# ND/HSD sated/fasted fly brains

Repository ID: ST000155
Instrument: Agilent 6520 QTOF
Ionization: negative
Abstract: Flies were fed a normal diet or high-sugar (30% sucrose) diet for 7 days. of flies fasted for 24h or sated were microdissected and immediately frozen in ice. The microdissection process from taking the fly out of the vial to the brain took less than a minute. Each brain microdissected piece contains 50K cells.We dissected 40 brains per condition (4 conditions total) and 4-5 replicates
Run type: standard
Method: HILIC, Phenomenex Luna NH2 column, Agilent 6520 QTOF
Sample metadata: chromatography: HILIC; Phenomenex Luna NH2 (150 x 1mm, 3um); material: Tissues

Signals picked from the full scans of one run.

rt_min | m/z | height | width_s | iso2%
32.43 | 212.074 | 6.3e2 | 9 | -
32.45 | 138.935 | 6.7e2 | 17 | -
32.45 | 339.036 | 5.2e2 | 14 | -
32.46 | 706.994 | 8.8e2 | 42 | -
32.46 | 727.994 | 8.6e2 | 80 | -
32.48 | 417.077 | 7.4e2 | 6 | -
32.48 | 442.867 | 4.8e2 | 11 | -
32.50 | 209.068 | 8.8e2 | 27 | -
32.55 | 958.969 | 1.0e3 | 28 | -
32.55 | 414.872 | 7.1e2 | 27 | -
32.55 | 969.000 | 6.3e2 | 28 | -
32.55 | 263.046 | 5.3e2 | 8 | -
32.56 | 330.985 | 6.7e2 | 26 | -
32.56 | 137.937 | 6.3e2 | 30 | -
32.56 | 256.239 | 5.2e2 | 9 | -
32.58 | 209.069 | 9.3e2 | 11 | -
32.58 | 275.105 | 7.9e2 | 31 | -
32.58 | 265.150 | 5.1e2 | 8 | -
32.58 | 290.902 | 5.0e2 | 16 | -
32.60 | 366.886 | 1.2e3 | 54 | -
32.60 | 152.930 | 8.2e2 | 23 | -
32.60 | 135.971 | 7.6e2 | 26 | -
32.60 | 117.000 | 5.6e2 | 36 | -
32.60 | 356.992 | 5.2e2 | 22 | -
32.60 | 908.053 | 5.1e2 | 61 | -
32.61 | 173.075 | 7.4e2 | 5 | -
32.61 | 293.175 | 6.3e2 | 8 | -
32.61 | 205.162 | 5.0e2 | 8 | -
32.63 | 430.835 | 1.1e3 | 62 | -
32.63 | 338.896 | 9.9e2 | 82 | -
32.63 | 261.057 | 8.0e2 | 9 | -
32.63 | 325.022 | 6.3e2 | 7 | -
32.63 | 155.061 | 5.3e2 | 59 | -
32.65 | 196.903 | 8.4e2 | 58 | -
32.65 | 116.962 | 7.3e2 | 24 | -
32.66 | 209.934 | 9.5e2 | 16 | -
32.66 | 371.868 | 7.2e2 | 83 | -
32.68 | 365.890 | 7.1e2 | 16 | -
32.68 | 289.909 | 6.7e2 | 31 | -
32.70 | 139.008 | 8.3e2 | 12 | -
32.70 | 233.042 | 6.3e2 | 9 | -
32.70 | 205.158 | 5.1e2 | 18 | -
32.73 | 209.065 | 8.3e2 | 15 | -
32.73 | 257.924 | 5.6e2 | 51 | -
32.75 | 417.069 | 7.9e2 | 12 | -
32.75 | 290.907 | 5.6e2 | 30 | -
32.76 | 490.800 | 9.0e2 | 59 | -
32.76 | 414.866 | 8.6e2 | 22 | -
32.76 | 212.913 | 8.3e2 | 35 | -
32.76 | 476.840 | 6.3e2 | 17 | -
32.78 | 174.059 | 7.3e2 | 29 | -
32.78 | 212.917 | 7.2e2 | 12 | -
32.78 | 272.879 | 6.3e2 | 25 | -
32.83 | 112.986 | 6.8e2 | 49 | -
32.85 | 881.024 | 5.5e2 | 120 | -
32.88 | 351.099 | 5.3e2 | 19 | -
32.88 | 312.988 | 5.1e2 | 12 | -
32.90 | 195.032 | 4.9e2 | 12 | -
32.91 | 535.813 | 5.3e2 | 6 | -
32.93 | 281.248 | 6.3e2 | 58 | -
32.93 | 284.267 | 4.9e2 | 28 | -
32.95 | 174.056 | 5.3e2 | 9 | -
32.96 | 473.840 | 5.0e2 | 27 | -
32.98 | 490.800 | 7.2e2 | 14 | -
33.00 | 195.037 | 4.9e2 | 5 | -
33.01 | 168.963 | 9.0e2 | 5 | -
33.01 | 94.980 | 5.8e2 | 52 | -
33.05 | 354.853 | 8.6e2 | 81 | -
33.05 | 241.214 | 5.0e2 | 9 | -
33.06 | 196.996 | 4.9e2 | 7 | -
33.06 | 161.030 | 4.9e2 | 21 | -
33.08 | 275.109 | 6.5e2 | 9 | -
33.08 | 327.013 | 5.4e2 | 8 | -
33.10 | 271.085 | 5.2e2 | 5 | -
33.10 | 341.026 | 5.1e2 | 16 | -
33.11 | 263.041 | 8.5e2 | 24 | -
33.11 | 141.014 | 4.9e2 | 9 | -
33.13 | 311.900 | 9.5e2 | 28 | -
33.13 | 212.914 | 7.6e2 | 6 | -
33.13 | 398.862 | 6.7e2 | 27 | -
33.13 | 372.866 | 6.6e2 | 42 | -
33.13 | 968.994 | 6.4e2 | 18 | -
33.15 | 139.008 | 7.6e2 | 14 | -
33.15 | 268.901 | 6.0e2 | 23 | -
33.15 | 196.993 | 5.8e2 | 8 | -
33.16 | 274.881 | 1.2e3 | 74 | -
33.16 | 335.901 | 1.1e3 | 76 | -
33.16 | 807.991 | 9.5e2 | 59 | -
33.16 | 227.201 | 8.1e2 | 86 | -
33.16 | 233.040 | 7.5e2 | 8 | -
33.16 | 236.170 | 6.9e2 | 7 | -
33.16 | 119.976 | 6.6e2 | 4 | -
33.16 | 417.070 | 6.3e2 | 14 | -
33.16 | 168.964 | 6.1e2 | 34 | -
33.16 | 709.944 | 5.5e2 | 23 | -
33.16 | 998.012 | 5.0e2 | 26 | -
33.18 | 152.932 | 9.1e2 | 26 | -
33.18 | 194.934 | 8.9e2 | 38 | -
33.18 | 110.976 | 7.2e2 | 48 | -
33.18 | 386.818 | 5.7e2 | 24 | -
33.18 | 290.905 | 4.9e2 | 12 | -
33.20 | 476.840 | 7.6e2 | 48 | -
33.20 | 212.076 | 7.0e2 | 17 | -
33.20 | 202.055 | 5.2e2 | 13 | -
33.20 | 205.053 | 5.0e2 | 33 | -
33.21 | 114.926 | 9.4e2 | 47 | -
33.21 | 137.936 | 8.2e2 | 59 | -
33.21 | 173.077 | 7.3e2 | 75 | -
33.21 | 325.019 | 6.9e2 | 23 | -
33.21 | 175.163 | 6.1e2 | 137 | -
33.23 | 256.235 | 8.8e2 | 48 | -
33.23 | 272.883 | 6.4e2 | 34 | -
33.23 | 550.764 | 6.1e2 | 32 | -
33.23 | 365.886 | 5.9e2 | 35 | -
33.23 | 963.002 | 5.3e2 | 26 | -
33.25 | 253.019 | 1.2e3 | 24 | -
33.25 | 199.170 | 9.5e2 | 74 | -
33.25 | 241.218 | 5.9e2 | 14 | -
33.26 | 372.861 | 6.8e2 | 7 | -
33.26 | 339.033 | 6.7e2 | 72 | -
33.28 | 212.913 | 8.8e2 | 10 | -
33.28 | 414.872 | 8.2e2 | 30 | -
33.28 | 174.059 | 7.2e2 | 22 | -
33.28 | 356.994 | 7.1e2 | 28 | -
33.28 | 271.080 | 5.0e2 | 15 | -
33.30 | 209.068 | 1.0e3 | 31 | -
33.30 | 132.996 | 5.0e2 | 13 | -
33.31 | 59.015 | 1.1e3 | 28 | -
33.31 | 139.006 | 1.1e3 | 21 | -
33.31 | 211.924 | 5.8e2 | 8 | -
33.33 | 235.181 | 1.2e3 | 37 | -
33.33 | 337.898 | 1.1e3 | 66 | -
33.33 | 351.095 | 5.6e2 | 19 | -
33.33 | 388.819 | 4.9e2 | 15 | -
33.35 | 456.831 | 7.9e2 | 108 | -
33.35 | 289.909 | 6.3e2 | 38 | -
33.36 | 212.073 | 6.8e2 | 24 | -
33.36 | 330.848 | 6.5e2 | 17 | -
33.36 | 161.025 | 5.3e2 | 7 | -
33.38 | 275.104 | 8.2e2 | 26 | -
33.38 | 371.870 | 7.7e2 | 11 | -
33.38 | 112.984 | 7.4e2 | 38 | -
33.38 | 325.019 | 7.2e2 | 11 | -
33.38 | 442.867 | 6.0e2 | 47 | -
33.40 | 327.011 | 6.4e2 | 18 | -
33.40 | 256.241 | 5.1e2 | 7 | -
33.41 | 233.045 | 7.8e2 | 45 | -
33.41 | 417.076 | 7.2e2 | 6 | -
33.41 | 195.033 | 5.9e2 | 29 | -
33.41 | 550.764 | 5.3e2 | 14 | -
33.41 | 180.993 | 5.0e2 | 10 | -
33.41 | 383.118 | 4.9e2 | 7 | -
33.43 | 116.962 | 7.1e2 | 48 | -
33.43 | 473.846 | 6.5e2 | 59 | -
33.43 | 398.865 | 6.1e2 | 28 | -
33.43 | 345.014 | 4.8e2 | 15 | -
33.45 | 212.919 | 6.5e2 | 10 | -
33.45 | 129.091 | 6.4e2 | 51 | -
33.50 | 274.882 | 1.1e3 | 7 | -
33.50 | 139.007 | 9.0e2 | 21 | -
33.50 | 161.029 | 5.4e2 | 12 | -
33.51 | 293.177 | 6.7e2 | 16 | -
33.51 | 353.855 | 5.4e2 | 42 | -
33.51 | 268.900 | 4.9e2 | 25 | -
33.53 | 311.904 | 7.6e2 | 18 | -
33.55 | 120.040 | 9.5e2 | 14 | -
33.55 | 117.000 | 6.2e2 | 34 | -
33.55 | 605.993 | 4.9e2 | 9 | -
33.56 | 271.086 | 6.3e2 | 29 | -
33.58 | 156.947 | 1.2e3 | 14 | -
33.58 | 209.069 | 1.0e3 | 23 | -
33.60 | 138.934 | 4.9e2 | 10 | -
33.61 | 214.912 | 1.0e3 | 14 | -
33.61 | 263.043 | 8.6e2 | 13 | -
33.61 | 325.015 | 7.5e2 | 12 | -
33.61 | 414.870 | 7.3e2 | 13 | -
33.63 | 212.913 | 7.6e2 | 18 | -
33.63 | 257.924 | 5.5e2 | 18 | -
33.65 | 174.058 | 5.3e2 | 13 | -
33.65 | 286.100 | 5.0e2 | 7 | -
33.65 | 963.000 | 4.9e2 | 24 | -
33.70 | 274.878 | 1.0e3 | 10 | -
33.70 | 195.036 | 6.0e2 | 7 | -
33.71 | 194.904 | 1.0e3 | 7 | -
33.71 | 417.077 | 7.0e2 | 15 | -
33.73 | 435.083 | 1.0e3 | 56 | -
33.75 | 827.984 | 5.6e2 | 14 | -
33.76 | 366.887 | 1.1e3 | 39 | -
33.76 | 550.767 | 5.0e2 | 10 | -
33.78 | 311.900 | 8.3e2 | 9 | -
33.80 | 150.938 | 8.9e2 | 22 | -
33.80 | 281.247 | 5.6e2 | 14 | -
33.80 | 233.048 | 4.9e2 | 13 | -
33.83 | 271.084 | 5.7e2 | 11 | -
33.85 | 312.900 | 8.1e2 | 11 | -
33.85 | 263.047 | 4.9e2 | 12 | -
33.86 | 490.802 | 6.8e2 | 9 | -
33.86 | 227.200 | 6.1e2 | 27 | -
33.88 | 209.066 | 9.0e2 | 17 | -
33.88 | 261.060 | 6.3e2 | 10 | -
